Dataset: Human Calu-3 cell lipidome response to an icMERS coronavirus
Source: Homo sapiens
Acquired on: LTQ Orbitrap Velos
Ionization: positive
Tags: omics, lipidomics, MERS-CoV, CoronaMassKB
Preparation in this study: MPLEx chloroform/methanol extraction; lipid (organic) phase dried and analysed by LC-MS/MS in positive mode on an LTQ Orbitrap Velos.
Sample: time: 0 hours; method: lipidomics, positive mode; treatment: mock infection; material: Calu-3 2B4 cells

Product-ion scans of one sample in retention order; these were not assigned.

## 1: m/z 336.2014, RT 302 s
[318.364[100] | 123.084[53] | 273.171[41] | 85.019[34] | 319.232[32] | 262.184[27] | 290.210[26] | 97.129[22] | 282.265[21] | 149.099[20] | 293.351[19] | 101.112[15] | 199.937[15] | 150.108[13]]

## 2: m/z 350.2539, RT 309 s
[292.203[100] | 208.958[32] | 296.155[26] | 97.023[26] | 226.085[25]]

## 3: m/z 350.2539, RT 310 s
[332.305[100] | 292.117[67] | 286.148[26] | 123.020[24] | 229.198[23] | 287.323[20] | 305.194[19] | 239.097[15] | 278.185[14] | 336.938[14] | 168.109[13] | 220.255[10] | 336.283[9] | 145.128[8]]

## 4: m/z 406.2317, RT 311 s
[304.169[100] | 343.227[18] | 361.236[12] | 388.253[10] | 325.303[8] | 322.241[5] | 309.208[5]]

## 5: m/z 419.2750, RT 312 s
[374.349[100] | 401.232[26] | 320.207[24] | 345.245[19] | 385.253[16] | 275.021[14] | 363.247[11] | 359.136[11] | 327.309[10] | 411.237[10] | 356.214[9] | 334.179[8] | 255.125[8] | 331.300[8]]

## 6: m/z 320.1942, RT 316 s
[303.131[100] | 302.175[37] | 285.125[25] | 245.100[19] | 185.074[16] | 97.006[15] | 99.047[14] | 113.012[13] | 127.036[12] | 122.947[11] | 139.056[10] | 157.141[9] | 124.950[8] | 163.097[8]]

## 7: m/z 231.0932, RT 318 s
[213.241[100] | 175.125[79] | 189.140[56] | 203.256[54] | 214.055[28] | 156.077[21] | 123.014[20] | 195.230[19] | 119.007[15] | 171.180[15] | 161.158[12] | 162.008[8] | 186.838[5]]

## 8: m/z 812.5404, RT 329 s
[627.590[100] | 725.567[20] | 207.908[20] | 605.519[18] | 714.669[9]]

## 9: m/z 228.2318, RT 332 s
[211.176[100] | 193.177[56] | 175.139[23] | 210.216[13] | 169.099[6] | 211.912[3] | 186.187[3]]

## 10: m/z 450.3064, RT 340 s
[392.345[100] | 433.251[50] | 387.279[40] | 432.346[37] | 405.237[23] | 123.109[23] | 369.294[17] | 195.124[17] | 408.056[14] | 415.274[13] | 391.352[12] | 420.939[11] | 441.770[11] | 139.058[11]]

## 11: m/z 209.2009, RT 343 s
[191.136[100] | 123.067[34] | 149.014[33] | 135.154[13] | 165.137[13] | 153.086[10] | 173.148[8] | 113.056[8] | 167.121[7] | 163.184[7] | 121.117[6] | 151.081[6] | 139.120[5] | 95.118[4]]

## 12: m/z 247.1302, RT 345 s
[229.172[100] | 219.142[63] | 201.181[36] | 189.180[30] | 149.085[25] | 124.009[23] | 205.244[18] | 135.052[17] | 217.209[16] | 151.135[15] | 190.936[13] | 187.198[10] | 163.064[10] | 125.144[10]]

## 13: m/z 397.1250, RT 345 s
[397.126[100] | 247.927[2] | 128.954[1] | 195.100[1] | 123.041[1] | 328.799[1] | 93.027[1] | 105.039[1] | 274.290[1] | 278.134[1]]

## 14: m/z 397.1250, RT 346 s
[379.323[100] | 380.212[43] | 339.249[38] | 337.309[30] | 352.959[25] | 382.469[22] | 193.009[22] | 265.214[20] | 207.169[20] | 211.193[19] | 209.108[17] | 307.259[14] | 237.191[13] | 279.162[13]]

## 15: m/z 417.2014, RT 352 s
[409.145[100] | 371.966[100] | 399.365[83] | 329.329[53] | 332.252[50] | 343.287[41] | 197.054[39] | 357.381[38] | 359.277[36] | 335.132[29] | 381.131[28] | 400.305[28] | 122.964[25] | 354.410[24]]

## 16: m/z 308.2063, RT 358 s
[290.275[100] | 291.313[38] | 249.213[17] | 235.227[15] | 152.152[14] | 138.080[14] | 264.157[14] | 248.275[14] | 250.291[12] | 101.105[10] | 278.222[8] | 125.041[8] | 204.179[7] | 196.149[7]]

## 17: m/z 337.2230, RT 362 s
[320.200[100] | 319.225[41] | 292.281[39] | 279.188[16] | 277.105[11] | 301.277[9] | 109.085[7] | 221.173[4] | 321.148[4] | 123.096[4]]

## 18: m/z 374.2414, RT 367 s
[357.327[100] | 356.197[91] | 311.177[60] | 329.306[51] | 291.292[35] | 314.307[35] | 338.321[21] | 300.264[20] | 98.984[19] | 358.192[16] | 339.228[16] | 328.153[16] | 292.276[15] | 111.110[13]]

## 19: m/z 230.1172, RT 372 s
[230.117[100] | 202.130[1] | 202.086[1]]

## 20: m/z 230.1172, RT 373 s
[212.125[100] | 213.230[76] | 195.169[39] | 202.168[36] | 136.010[23] | 152.195[19] | 184.127[17] | 170.101[16] | 171.010[15] | 95.120[14] | 148.930[14] | 153.119[14] | 83.034[13] | 172.822[12]]

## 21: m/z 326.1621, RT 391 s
[309.160[100] | 308.158[63] | 298.233[47] | 219.126[39] | 251.044[30] | 243.076[29] | 281.304[19] | 252.111[16] | 198.940[13] | 267.103[12] | 294.269[11] | 204.203[11] | 266.204[11] | 162.024[11]]

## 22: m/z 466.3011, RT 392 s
[449.186[100] | 448.289[28] | 408.213[12] | 223.089[10] | 419.314[10] | 421.153[9] | 381.235[5] | 393.396[5] | 422.056[3]]

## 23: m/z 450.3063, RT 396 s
[392.271[100] | 394.052[44] | 433.234[38] | 393.056[17] | 387.242[15] | 395.137[10] | 292.210[9] | 432.274[9] | 414.301[7] | 390.052[6] | 405.457[6] | 345.091[6] | 339.174[5] | 123.085[5]]

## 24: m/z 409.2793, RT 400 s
[392.276[100] | 293.170[70] | 292.183[27] | 333.282[23] | 391.344[20] | 364.254[14] | 361.307[12] | 362.329[6] | 332.369[5] | 349.259[5] | 335.086[4]]

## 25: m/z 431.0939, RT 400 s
[274.099[100] | 383.217[61] | 98.984[60] | 384.222[44] | 273.091[31] | 181.065[31] | 431.094[24] | 257.095[19] | 275.102[11] | 195.138[8] | 382.209[7] | 225.147[7] | 412.218[7] | 371.203[6]]

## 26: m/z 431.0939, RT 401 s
[320.912[100] | 384.360[65] | 383.242[54] | 413.245[53] | 371.231[45] | 311.211[42] | 318.950[38] | 343.188[36] | 225.106[30] | 414.228[30] | 281.229[26] | 357.282[24] | 387.004[22] | 385.241[20]]

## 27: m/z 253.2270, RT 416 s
[235.170[100] | 219.184[23] | 123.020[17] | 149.083[17] | 195.214[15] | 197.147[12] | 166.119[11] | 211.180[10] | 164.131[9] | 165.131[8] | 175.055[8] | 98.980[7] | 205.917[7] | 121.117[7]]

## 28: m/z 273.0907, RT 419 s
[255.262[100] | 231.099[32] | 245.274[21] | 213.072[19] | 207.207[14] | 241.178[14] | 237.238[13] | 199.052[12] | 123.104[10] | 209.231[8] | 229.164[8] | 183.226[7] | 159.008[6] | 191.102[6]]

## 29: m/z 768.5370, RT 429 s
[465.232[100] | 670.476[73] | 485.203[71] | 133.972[32] | 217.995[30] | 201.076[30] | 253.293[28] | 217.829[27] | 276.872[27] | 593.899[25] | 584.348[24] | 709.035[24] | 150.094[23] | 705.364[23]]

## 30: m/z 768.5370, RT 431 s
[485.368[100] | 465.383[94] | 393.424[65] | 670.620[38] | 750.185[25] | 751.592[22] | 463.340[21] | 505.321[21] | 403.431[20] | 759.981[17] | 503.369[12] | 502.438[11] | 679.560[10] | 466.009[10]]

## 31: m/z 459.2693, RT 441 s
[403.363[100] | 442.342[48] | 450.523[36] | 339.111[28] | 385.267[25] | 371.376[22] | 357.377[18] | 399.080[18] | 373.395[17] | 377.272[17] | 181.083[15] | 423.236[15] | 361.279[14] | 195.205[14]]

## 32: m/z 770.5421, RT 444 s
[395.286[100] | 465.230[78] | 487.556[71] | 685.359[63] | 466.328[59] | 394.259[48] | 463.280[36] | 712.413[30] | 563.621[28] | 672.693[27] | 486.866[25] | 464.349[24] | 752.175[22] | 412.192[20]]

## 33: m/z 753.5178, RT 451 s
[377.262[100] | 378.265[59] | 376.258[52] | 286.258[6] | 704.965[5] | 540.114[5] | 640.155[4] | 471.160[4] | 431.731[4] | 219.252[4]]

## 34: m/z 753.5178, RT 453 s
[377.239[100] | 378.228[60] | 376.243[56]]

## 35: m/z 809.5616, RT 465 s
[434.242[100] | 208.051[53] | 525.253[42] | 712.846[42] | 765.449[33] | 625.711[31] | 398.435[26] | 625.067[25] | 645.919[25] | 711.782[24] | 722.612[23] | 750.320[22] | 603.671[19] | 756.684[18]]

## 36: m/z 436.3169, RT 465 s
[377.263[100] | 436.315[64] | 378.265[29] | 376.256[17] | 299.352[8] | 414.388[7] | 415.745[7] | 136.936[7] | 407.084[6] | 316.182[6] | 411.813[6] | 97.994[6] | 165.989[6] | 389.394[5]]

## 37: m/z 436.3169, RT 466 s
[377.349[100] | 419.386[28] | 418.423[19] | 376.380[18] | 378.404[13] | 325.203[5] | 390.943[5] | 428.242[3]]

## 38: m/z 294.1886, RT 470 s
[210.117[100] | 276.255[79] | 277.155[60] | 211.172[40] | 209.078[39] | 195.196[20] | 249.210[17] | 220.155[14] | 259.121[14] | 193.166[9] | 230.210[7] | 208.160[7] | 235.184[7] | 174.114[7]]

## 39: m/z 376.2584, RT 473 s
[293.187[100] | 358.291[63] | 302.202[48] | 359.380[8] | 292.281[7] | 209.128[7] | 294.096[6] | 303.313[3]]

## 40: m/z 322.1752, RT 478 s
[172.143[100] | 304.323[73] | 305.226[62] | 171.144[58] | 123.108[15] | 264.252[13] | 276.343[13] | 190.195[11] | 138.040[11] | 238.215[11] | 262.265[11] | 281.130[11] | 248.168[10] | 290.312[9]]

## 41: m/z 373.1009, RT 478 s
[313.197[100] | 128.953[57] | 187.098[35] | 247.792[35] | 115.988[35] | 295.010[34] | 361.999[31] | 162.974[31] | 157.971[30] | 119.983[29] | 97.080[27]]

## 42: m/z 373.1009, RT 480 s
[355.268[100] | 357.204[70] | 271.164[33] | 313.197[26] | 315.289[18] | 310.247[17] | 113.838[15] | 331.220[14] | 283.310[13] | 227.117[11] | 328.309[11] | 329.254[11] | 327.244[10] | 272.225[10]]

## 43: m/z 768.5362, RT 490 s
[751.689[100] | 376.331[54] | 670.699[29] | 393.409[26] | 750.298[16] | 486.358[13] | 625.365[12] | 485.549[6] | 429.427[6] | 361.380[6] | 671.438[5] | 683.605[4] | 465.369[3]]

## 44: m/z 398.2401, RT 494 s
[380.299[100] | 381.381[80] | 326.235[41] | 226.107[22] | 266.177[19] | 335.343[18] | 146.172[17] | 355.003[17] | 312.327[17] | 344.117[12] | 362.368[11] | 324.284[9] | 340.402[9] | 310.330[9]]

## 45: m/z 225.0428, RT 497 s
[207.248[100] | 209.093[87] | 211.264[9] | 109.128[8] | 138.058[8] | 193.181[7] | 181.184[7] | 167.146[7] | 151.199[6] | 123.134[6] | 147.192[4] | 125.129[4] | 111.043[3] | 183.228[3]]

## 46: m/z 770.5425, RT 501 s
[465.302[100] | 735.561[96] | 486.200[72] | 464.434[58] | 711.126[57] | 505.167[56] | 685.291[46] | 433.110[42] | 563.591[38] | 668.938[32] | 724.883[29] | 506.474[27] | 491.250[25] | 487.329[24]]

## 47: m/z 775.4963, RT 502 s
[399.244[100] | 400.247[60] | 398.241[57]]

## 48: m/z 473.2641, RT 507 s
[374.199[100] | 413.202[81] | 455.318[80] | 456.259[68] | 417.316[37] | 441.432[28] | 247.159[25] | 427.377[24] | 443.138[23] | 415.310[23] | 376.319[23] | 414.248[22] | 401.249[20] | 291.264[20]]

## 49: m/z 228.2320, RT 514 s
[210.188[100] | 211.237[73] | 192.230[69] | 128.149[37] | 187.149[31] | 193.158[24] | 153.979[21] | 172.157[11] | 168.926[11] | 107.102[9] | 151.162[7] | 199.998[7] | 168.133[3] | 154.913[3]]

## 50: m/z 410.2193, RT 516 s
[309.202[100] | 392.272[82] | 393.341[62] | 308.125[45] | 336.269[44] | 326.224[30] | 327.239[28] | 365.290[22] | 391.322[20] | 375.145[14] | 380.329[11] | 395.382[11] | 222.196[9] | 244.138[9]]

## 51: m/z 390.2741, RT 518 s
[372.303[100] | 307.295[41] | 306.239[39] | 293.295[37] | 316.230[32] | 303.322[19] | 373.348[18] | 292.317[16] | 330.325[15] | 332.330[15] | 354.336[12] | 327.375[12] | 301.210[10] | 318.288[9]]

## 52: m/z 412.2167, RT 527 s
[394.330[100] | 395.386[84] | 327.356[30] | 338.312[26] | 329.254[24] | 351.354[21] | 376.377[18] | 311.303[16] | 352.365[16] | 403.850[15] | 393.396[14] | 328.258[14] | 339.212[14] | 349.194[13]]

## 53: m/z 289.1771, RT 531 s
[271.195[100] | 106.097[25] | 149.047[21] | 243.191[19] | 272.213[16] | 231.130[14] | 261.194[14] | 228.203[10] | 229.275[8] | 247.296[6] | 107.014[6] | 215.166[6] | 233.277[6] | 253.275[5]]

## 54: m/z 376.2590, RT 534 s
[293.175[100] | 358.293[94] | 302.295[46] | 359.298[24] | 292.329[18] | 209.191[11] | 313.135[10] | 294.109[9] | 229.217[7] | 275.203[6] | 357.663[5] | 278.207[4] | 301.277[4] | 317.277[3]]

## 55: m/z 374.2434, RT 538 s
[356.325[100] | 357.267[92] | 329.291[39] | 351.238[25] | 184.982[19] | 253.241[19] | 316.309[15] | 244.260[15] | 292.198[13] | 313.217[13] | 254.814[13] | 270.249[12] | 127.087[12] | 149.106[10]]

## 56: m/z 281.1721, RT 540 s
[263.265[100] | 264.316[29] | 161.010[26] | 134.833[25] | 239.233[22] | 221.242[20] | 245.240[20] | 235.219[19] | 223.213[14] | 123.035[14] | 225.196[11] | 99.093[10] | 147.036[9] | 249.164[8]]

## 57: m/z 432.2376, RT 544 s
[415.270[100] | 387.383[11] | 321.014[10] | 414.331[6]]

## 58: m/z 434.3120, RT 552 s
[376.258[100] | 98.984[52] | 128.953[45] | 416.289[37] | 434.313[31] | 350.240[27] | 288.115[18] | 400.916[18] | 235.991[17] | 207.838[17] | 180.072[16] | 166.951[15]]

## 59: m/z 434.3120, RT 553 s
[416.347[100] | 376.401[55] | 350.309[33] | 323.046[32] | 417.355[27] | 390.360[21] | 321.068[16] | 333.209[15] | 330.376[13] | 425.661[13] | 407.689[12] | 389.405[12] | 375.398[11] | 325.072[11]]

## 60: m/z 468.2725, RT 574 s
[451.388[100] | 450.447[37] | 410.293[18] | 170.166[13] | 423.222[10] | 394.416[10] | 347.304[8] | 212.117[8] | 425.150[8] | 260.053[8] | 323.031[7] | 251.209[7] | 433.289[7] | 280.212[6]]
